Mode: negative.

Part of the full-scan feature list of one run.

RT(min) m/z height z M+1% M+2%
0.92 606.055 5.9e2 - - -
0.92 620.943 4.3e1 - - -
0.94 439.071 7.7e2 - - -
0.94 404.092 6.7e2 - - -
0.94 484.986 2.9e2 - - -
0.94 601.121 2.2e2 - - -
0.95 422.008 2.6e3 - - -
0.95 424.013 7.0e2 - - -
0.95 423.021 6.2e2 - - -
0.95 142.994 1.0e2 - - -
0.95 323.020 7.5e1 - - -
0.95 112.984 7.0e1 - - -
0.95 540.043 5.4e1 - - -
0.97 341.098 6.0e2 - - -
0.99 133.008 2.8e2 - - -
0.99 114.999 1.8e2 - - -
1.00 403.774 7.1e1 - - -
1.00 246.931 4.4e1 - - -
1.00 218.900 4.2e1 - - -
1.02 213.898 6.0e1 - - -
1.02 401.770 5.3e1 - - -
1.02 399.775 4.6e1 - - -
1.04 216.897 1.0e2 - - -
1.04 214.897 7.6e1 - - -
1.05 400.773 9.4e1 - - -
1.05 402.772 8.8e1 - - -
1.05 398.772 5.2e1 - - -
1.07 210.901 6.1e1 - - -
1.07 503.152 4.8e1 - - -
1.09 404.773 9.7e1 - - -
1.09 503.143 5.0e1 - - -
1.09 408.776 4.5e1 - - -
1.09 488.815 4.3e1 - - -
1.11 405.772 6.2e1 - - -
1.19 308.777 4.6e1 - - -
1.21 304.777 6.1e1 - - -
1.22 306.776 5.7e1 - - -
1.24 302.776 5.5e1 - - -
1.24 305.773 5.2e1 - - -
1.24 308.773 4.6e1 - - -
1.26 122.965 1.1e2 - - -
1.28 422.010 1.6e3 - - -
1.28 424.013 4.1e2 - - -
1.28 423.018 3.4e2 - - -
1.31 562.904 4.5e1 - - -
1.33 172.984 6.9e1 - - -
1.34 436.021 2.8e3 - - -
1.34 167.015 7.9e1 - - -
1.34 436.543 7.6e1 - - -
1.34 565.905 4.7e1 - - -
1.34 308.779 4.3e1 - - -
1.39 250.933 8.3e1 - - -
1.41 248.930 8.0e1 - - -
1.43 111.004 2.7e2 - - -
1.43 458.780 1.9e2 - - -
1.43 406.935 1.1e2 - - -
1.43 550.820 8.0e1 - - -
1.43 546.828 7.7e1 - - -
1.43 547.812 5.8e1 - - -
1.43 465.781 5.3e1 - - -
1.43 565.830 5.3e1 - - -
1.43 415.791 4.4e1 - - -
1.45 683.967 8.9e2 1 23 58
1.45 318.890 7.0e2 - - -
1.45 315.889 4.5e2 - - -
1.45 436.360 4.4e2 - - -
1.45 312.891 4.2e2 - - -
1.45 191.012 3.5e2 - - -
1.45 317.892 3.3e2 - - -
1.45 314.889 2.8e2 - - -
1.45 162.887 2.8e2 - - -
1.45 672.973 2.2e2 - - -
1.45 460.778 2.1e2 - - -
1.45 159.888 2.0e2 - - -
1.45 160.886 2.0e2 - - -
1.45 686.957 1.7e2 - - -
1.45 156.889 1.7e2 - - -
1.45 459.782 1.5e2 - - -
1.45 404.933 1.5e2 - - -
1.45 161.888 1.5e2 - - -
1.45 464.784 1.5e2 - - -
1.45 164.888 1.4e2 - - -
1.45 158.887 1.4e2 - - -
1.45 463.783 1.4e2 - - -
1.45 402.930 1.2e2 - - -
1.45 810.845 1.1e2 - - -
1.45 248.933 1.1e2 - - -
1.45 561.901 9.5e1 - - -
1.45 250.936 9.0e1 - - -
1.45 246.929 8.8e1 - - -
1.45 466.782 8.5e1 - - -
1.45 416.789 7.0e1 - - -
1.45 403.935 6.9e1 - - -
1.45 297.880 6.8e1 - - -
1.45 418.788 6.0e1 - - -
1.45 414.793 6.0e1 - - -
1.45 129.014 5.4e1 - - -
1.45 420.792 5.1e1 - - -
1.45 247.933 4.2e1 - - -
1.46 437.039 2.6e3 - - -
1.46 438.027 2.6e3 1 22 -
1.46 372.030 8.5e2 1 19 -
1.46 1121.006 8.3e2 1 38 78
1.46 675.975 3.7e2 - - -
1.46 673.970 2.7e2 - - -
1.46 437.360 2.4e2 - - -
1.46 674.973 2.3e2 - - -
1.46 320.895 2.1e2 - - -
1.46 560.909 2.1e2 - - -
1.46 559.904 1.5e2 - - -
1.46 461.782 1.5e2 - - -
1.46 687.959 1.3e2 - - -
1.46 438.536 1.2e2 - - -
1.46 421.005 1.2e2 - - -
1.46 345.903 9.0e1 - - -
1.46 437.698 8.3e1 - - -
1.46 813.843 5.7e1 - - -
1.48 930.979 4.0e2 - - -
1.48 491.947 2.7e2 - - -
1.48 929.979 1.9e2 - - -
1.48 565.907 1.8e2 - - -
1.50 639.855 8.8e1 - - -
1.56 128.030 4.7e1 - - -
1.56 303.777 4.4e1 - - -
1.58 305.778 5.7e1 - - -
1.60 308.773 5.6e1 - - -
1.67 302.775 7.5e1 - - -
1.68 306.776 6.9e1 - - -
1.73 308.777 5.4e1 - - -
1.73 301.779 4.4e1 - - -
1.80 436.026 2.9e2 - - -
1.82 248.930 5.0e1 - - -
1.87 250.935 4.3e1 - - -
1.97 451.049 7.3e2 - - -
1.97 452.040 7.3e2 - - -
2.14 300.781 4.3e1 - - -
2.14 310.775 4.2e1 - - -
2.18 308.778 5.0e1 - - -
2.28 536.097 2.4e2 - - -
2.28 302.778 7.4e1 - - -
2.30 300.777 4.3e1 - - -
2.33 306.775 7.6e1 - - -
2.36 304.777 7.5e1 - - -
2.36 305.775 6.0e1 - - -
2.36 303.774 4.2e1 - - -
2.53 463.031 1.9e3 - - -
2.53 465.035 3.6e2 - - -
2.55 477.014 5.9e2 1 26 -
2.55 479.028 5.1e2 - - -
2.58 301.779 4.2e1 - - -
2.64 547.114 1.3e3 - - -
2.70 136.010 9.0e1 - - -
2.70 248.931 7.8e1 - - -
2.75 300.783 4.2e1 - - -
2.77 306.778 6.1e1 - - -
2.77 307.775 5.5e1 - - -
2.81 304.780 6.7e1 - - -
2.81 308.776 5.4e1 - - -
2.82 478.071 1.6e3 - - -
2.89 385.065 3.1e2 - - -
2.89 386.073 5.9e1 - - -
2.89 308.773 5.6e1 - - -
2.91 304.774 7.8e1 - - -
2.98 306.778 6.1e1 - - -
3.01 146.894 4.3e1 - - -
3.03 302.777 7.2e1 - - -
3.08 436.028 3.2e2 - - -
3.08 514.955 7.5e1 - - -
3.09 508.083 5.3e2 - - -
3.09 827.096 4.5e1 - - -
3.09 861.101 4.1e1 - - -
3.11 420.031 7.9e2 - - -
3.11 845.107 1.1e2 - - -
3.11 980.973 9.9e1 - - -
3.11 469.012 8.4e1 - - -
3.11 996.964 5.2e1 - - -
3.21 482.035 2.3e2 - - -
3.23 487.002 1.1e3 - - -
3.23 484.003 8.2e2 - - -
3.23 485.000 7.9e2 - - -
3.23 481.001 6.5e2 - - -
3.23 489.003 4.9e2 - - -
3.23 179.063 3.8e2 - - -
3.23 403.075 2.7e2 - - -
3.23 122.964 2.2e2 - - -
3.23 546.954 2.1e2 - - -
3.23 614.880 1.0e2 - - -
3.23 584.928 7.4e1 - - -
3.25 841.079 7.4e1 - - -
3.25 840.076 5.1e1 - - -
3.25 248.929 4.8e1 - - -
3.30 304.778 5.7e1 - - -
3.32 302.778 6.2e1 - - -
3.33 697.929 9.7e1 - - -
3.35 493.092 1.8e3 - - -
3.35 494.092 1.7e3 - - -
3.35 619.968 1.8e2 - - -
3.37 448.047 1.2e3 - - -
3.37 449.039 8.8e2 - - -
3.37 380.087 2.0e2 - - -
